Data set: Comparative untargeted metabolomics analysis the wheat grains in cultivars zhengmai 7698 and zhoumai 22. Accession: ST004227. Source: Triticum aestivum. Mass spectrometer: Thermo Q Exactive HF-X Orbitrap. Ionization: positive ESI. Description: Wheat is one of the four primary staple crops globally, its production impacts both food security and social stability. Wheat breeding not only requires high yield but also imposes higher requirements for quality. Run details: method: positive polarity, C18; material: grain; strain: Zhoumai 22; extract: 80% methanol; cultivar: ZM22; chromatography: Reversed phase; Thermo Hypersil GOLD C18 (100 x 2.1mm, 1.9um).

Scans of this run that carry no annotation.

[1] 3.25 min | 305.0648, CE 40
# m/z|abundance
305.0650|597
300.9747|293
287.9033|239
273.8909|189
234.9908|330
218.8685|569
209.9520|181
179.0343|425
174.0392|1000
151.0398|166
127.0395|772
60.0713|158
55.9351|298

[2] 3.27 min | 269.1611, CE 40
# m/z|abundance
137.0663|807
136.0616|1000
110.0715|76

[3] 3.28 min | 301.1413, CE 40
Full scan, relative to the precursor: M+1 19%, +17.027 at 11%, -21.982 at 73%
# m/z|abundance
301.1398|1000
291.0424|79
286.0468|136
273.0296|106
258.0541|95
197.9725|60
120.9488|54
99.9317|56

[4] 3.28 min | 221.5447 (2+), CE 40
# m/z|abundance
217.2469|66
202.8962|32
193.1589|34
192.9117|32
175.9769|39
174.9012|24
163.9770|28
161.9608|34
160.0760|62
153.0911|27
148.0756|61
146.0598|32
111.0813|39
109.1011|23
105.9346|26
104.1074|160
90.9483|39
74.0607|40
59.0690|36
58.0659|1000
55.9352|42

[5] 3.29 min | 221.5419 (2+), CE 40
# m/z|abundance
300.9513|24
216.4232|88
202.8961|29
193.1591|24
179.9717|25
175.9772|34
175.1481|26
174.9008|29
163.9771|29
161.9609|29
160.0758|56
148.0755|55
146.0600|28
121.0646|33
111.0801|34
105.9347|36
104.1074|207
102.9476|29
90.9480|42
74.0608|56
58.0659|1000
55.9349|38

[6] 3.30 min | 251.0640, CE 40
# m/z|abundance
251.0658|124
237.9086|20
236.9907|18
236.9471|20
236.8782|23
223.0753|29
222.9749|34
220.8840|20
208.9591|29
208.8842|66
206.9817|25
206.0672|17
192.0651|31
190.8734|31
188.0568|32
174.2093|12
167.0854|21
162.9535|40
162.0775|66
148.0616|11
136.0617|1000
135.0165|119
117.0546|27
110.0718|13
99.0443|16
88.0760|30
84.9598|33
73.0285|11
72.9376|22
55.9350|18
54.8908|11

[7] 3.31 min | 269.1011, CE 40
# m/z|abundance
255.8812|11
213.9825|47
137.0664|818
136.0617|1000
110.0716|37

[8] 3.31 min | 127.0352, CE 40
# m/z|abundance
117.0399|815
81.0338|1000
77.8708|643
69.0343|789
68.9830|717

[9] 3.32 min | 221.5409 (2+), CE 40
# m/z|abundance
217.3712|28
217.3443|40
202.8956|25
193.1597|35
175.9771|39
175.1487|32
174.9012|25
163.9769|22
161.9611|31
160.0761|60
148.0761|56
146.0600|23
121.0647|23
118.9424|24
111.0811|39
105.9349|29
104.1073|160
102.9478|26
90.9482|49
74.0605|43
72.9377|38
59.0691|32
58.0659|1000
55.9350|22

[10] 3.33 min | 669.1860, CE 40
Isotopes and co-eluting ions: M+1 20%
# m/z|abundance
669.1821|1000
468.8128|307
451.2412|321
300.9778|634
300.9414|432

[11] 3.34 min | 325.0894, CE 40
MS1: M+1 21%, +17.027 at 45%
# m/z|abundance
325.0895|1000
300.9601|193
220.8658|83
178.0022|84
138.1393|92
86.0969|97
67.0548|84
62.9646|80

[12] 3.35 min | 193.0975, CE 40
# m/z|abundance
193.0998|137
178.9852|114
178.9571|224
175.9767|303
165.0069|136
164.9852|217
164.9698|59
161.0599|73
150.9901|308
148.9897|81
146.9959|114
146.9673|115
146.0601|895
136.9534|257
135.9454|106
133.0648|100
132.9795|1000
128.9860|63
123.9453|59
118.9428|343
116.9635|61
107.9512|51
105.9350|120
104.9846|83
102.9691|175
102.9480|79
100.9914|59
90.9481|309
84.9602|227
84.9302|63
74.9537|134
72.9377|150
71.9300|86
62.9824|64
56.9655|113
55.9352|251

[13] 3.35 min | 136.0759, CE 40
# m/z|abundance
90.9481|660
72.9382|456
55.9351|1000

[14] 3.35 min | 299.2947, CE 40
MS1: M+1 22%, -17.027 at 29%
# m/z|abundance
299.2959|1000
256.0706|146
216.0539|414
216.0180|178
127.1532|122
86.9915|116
86.0973|214
83.0861|194
71.0865|131
69.0706|205
57.0708|409

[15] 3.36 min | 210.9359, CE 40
# m/z|abundance
196.9210|1000
193.1591|272
186.9363|538
168.9252|617
167.0706|396
164.9697|562
164.9165|304
152.9316|367
151.0407|337
137.0599|635
132.9804|429
126.0003|267
109.0763|370
95.0857|333
84.9598|321

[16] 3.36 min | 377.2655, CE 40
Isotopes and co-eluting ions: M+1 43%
# m/z|abundance
377.2682|1000
300.9686|309
214.8913|294
214.8498|765
214.8055|218
52.9181|161

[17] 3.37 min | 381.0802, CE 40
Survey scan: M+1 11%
# m/z|abundance
381.0771|569
340.1037|115
314.6624|133
300.9572|281
285.0057|117
230.2355|110
216.8618|1000
207.2623|112

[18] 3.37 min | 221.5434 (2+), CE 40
# m/z|abundance
193.1591|31
192.9119|24
175.9774|38
174.9010|29
161.9610|35
160.0756|66
153.0909|24
148.0759|67
146.0603|22
145.9657|28
121.0646|24
111.0804|37
105.9346|25
104.1073|154
90.9477|34
74.0606|47
72.9375|24
59.0689|24
58.0659|1000
55.9350|35

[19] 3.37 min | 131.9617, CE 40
# m/z|abundance
64.2879|434
56.2112|438
55.9352|1000

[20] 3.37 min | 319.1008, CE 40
# m/z|abundance
275.1265|411
273.1155|131
271.0960|51
258.1005|51
223.0577|147
221.0194|1000
219.0640|278
218.0332|71
218.0068|62
217.0481|145
215.0331|61
205.0483|85
204.9881|193
192.9890|98
188.0209|140
178.9723|113
172.9989|76
171.0432|71
169.0282|53
164.9565|85
163.0010|99
162.9419|50
162.0422|71
161.0348|68
160.0269|206
158.0110|145
157.0470|111
144.0318|193
142.0161|313
140.0006|97
133.0033|82
131.9955|107
131.0002|111
105.9800|56
102.9803|54
86.0969|171

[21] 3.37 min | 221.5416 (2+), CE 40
# m/z|abundance
215.3692|38
215.3419|61
202.8960|31
193.1593|27
192.9118|26
175.9771|36
175.1482|25
163.9766|34
161.9610|33
160.0759|52
148.0755|56
132.9794|32
121.0650|24
111.0807|43
105.9349|23
104.1075|167
90.9481|28
74.0607|53
72.9377|24
59.0691|30
58.0659|1000
55.9350|33

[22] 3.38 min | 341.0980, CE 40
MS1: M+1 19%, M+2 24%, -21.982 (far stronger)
# m/z|abundance
341.0995|1000
300.9568|210
104.9928|144
104.0696|103
57.0706|99

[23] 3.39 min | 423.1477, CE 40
# m/z|abundance
423.1475|1000
300.9718|41
261.0974|24
218.0373|76
218.0107|83

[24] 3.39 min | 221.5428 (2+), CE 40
# m/z|abundance
202.8960|27
193.1593|25
175.9772|35
175.1484|23
174.9010|26
161.9615|24
160.0762|55
153.0909|24
149.9610|24
148.0758|70
132.9794|25
121.0646|28
111.0805|34
104.1074|153
74.0607|46
72.9377|27
59.0692|32
58.0659|1000

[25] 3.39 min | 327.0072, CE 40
# m/z|abundance
300.9761|287
300.9415|257
265.0074|350
237.0113|291
86.0967|1000
72.9378|352
55.9351|308

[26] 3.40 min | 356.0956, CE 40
# m/z|abundance
356.0957|1000
300.9785|141
300.9446|97
166.9457|76
86.0970|119

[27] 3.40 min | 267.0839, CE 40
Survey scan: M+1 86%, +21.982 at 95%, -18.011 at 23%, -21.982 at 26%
# m/z|abundance
136.0614|1000

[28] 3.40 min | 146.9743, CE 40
# m/z|abundance
144.7203|835
90.9478|1000
68.1188|744
67.7470|680
62.3467|969
62.2139|638
54.8833|616
50.8312|572

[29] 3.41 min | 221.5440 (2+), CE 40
# m/z|abundance
218.9493|31
202.8957|34
193.1591|28
192.9116|34
189.9925|24
175.9769|46
175.1485|29
174.9008|32
163.9771|24
161.9613|31
160.0755|60
153.0906|28
148.0756|64
146.0597|23
132.9791|25
111.0807|32
104.1074|154
90.9485|42
86.0967|23
74.0606|45
59.0691|25
58.0659|1000
55.9351|30

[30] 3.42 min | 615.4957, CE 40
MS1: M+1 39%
# m/z|abundance
615.4949|1000
300.9646|195
279.7819|102
237.0293|109

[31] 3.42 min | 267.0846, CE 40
# m/z|abundance
136.0613|1000

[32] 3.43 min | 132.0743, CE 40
# m/z|abundance
108.9591|548
107.2934|579
95.4270|555
85.2068|546
79.8336|564
65.3213|537
64.4984|517
62.3646|659
55.9350|1000

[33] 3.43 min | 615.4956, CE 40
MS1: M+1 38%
# m/z|abundance
615.4922|1000
479.0769|94
310.0099|105
300.9753|182
300.9428|117
241.1671|102

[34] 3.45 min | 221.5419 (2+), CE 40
# m/z|abundance
216.1399|86
193.1597|27
192.9114|24
175.9765|44
175.1478|23
174.9010|29
163.9770|25
161.9605|31
160.0756|53
148.0757|48
146.0602|23
111.0801|28
105.9344|25
104.1073|166
90.9478|33
86.0967|24
74.0604|43
72.9376|26
59.0690|24
58.0658|1000
55.9350|32

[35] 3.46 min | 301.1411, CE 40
# m/z|abundance
286.0461|486
252.7889|370
245.0806|457
217.7568|1000
181.0501|421
139.0384|366
117.1370|385
101.0129|409

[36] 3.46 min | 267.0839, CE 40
# m/z|abundance
136.0615|1000

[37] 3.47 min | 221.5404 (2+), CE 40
# m/z|abundance
217.6638|45
202.8967|26
193.1590|29
192.9119|23
175.9770|32
174.9008|25
163.9775|23
161.9611|25
160.0755|58
149.9616|26
148.0761|56
134.9745|26
121.0648|32
118.9428|26
111.0805|29
104.1074|168
90.9480|30
74.0606|46
72.9375|27
58.0659|1000
55.9351|29

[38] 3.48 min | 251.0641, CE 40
# m/z|abundance
251.0653|107
240.8216|14
236.9901|23
236.9449|15
236.8791|32
223.0760|28
222.9750|51
220.8843|21
216.9810|106
208.9589|15
208.8834|81
206.9807|22
206.0665|19
195.0808|21
192.0667|23
192.0496|22
190.8748|14
188.0565|34
178.0757|15
167.0857|26
162.9538|67
162.0775|125
148.0617|13
136.0618|1000
135.0166|119
117.0544|34
92.0472|16
88.0761|26
84.9597|23
72.9377|25
58.9707|12
58.0579|12
55.9350|16

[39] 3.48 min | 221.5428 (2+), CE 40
# m/z|abundance
202.8961|34
193.1586|27
175.9769|29
175.1485|27
160.0761|57
153.0908|24
149.9612|27
148.0761|54
146.0603|25
111.0804|30
105.9350|23
104.1074|162
90.9481|36
74.0607|48
72.9377|30
59.0691|36
58.0659|1000
55.9351|36

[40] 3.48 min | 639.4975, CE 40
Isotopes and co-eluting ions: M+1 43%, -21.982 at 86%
# m/z|abundance
639.4926|364
465.1191|57
400.3047|57
340.0856|58
300.9502|222
213.8526|1000
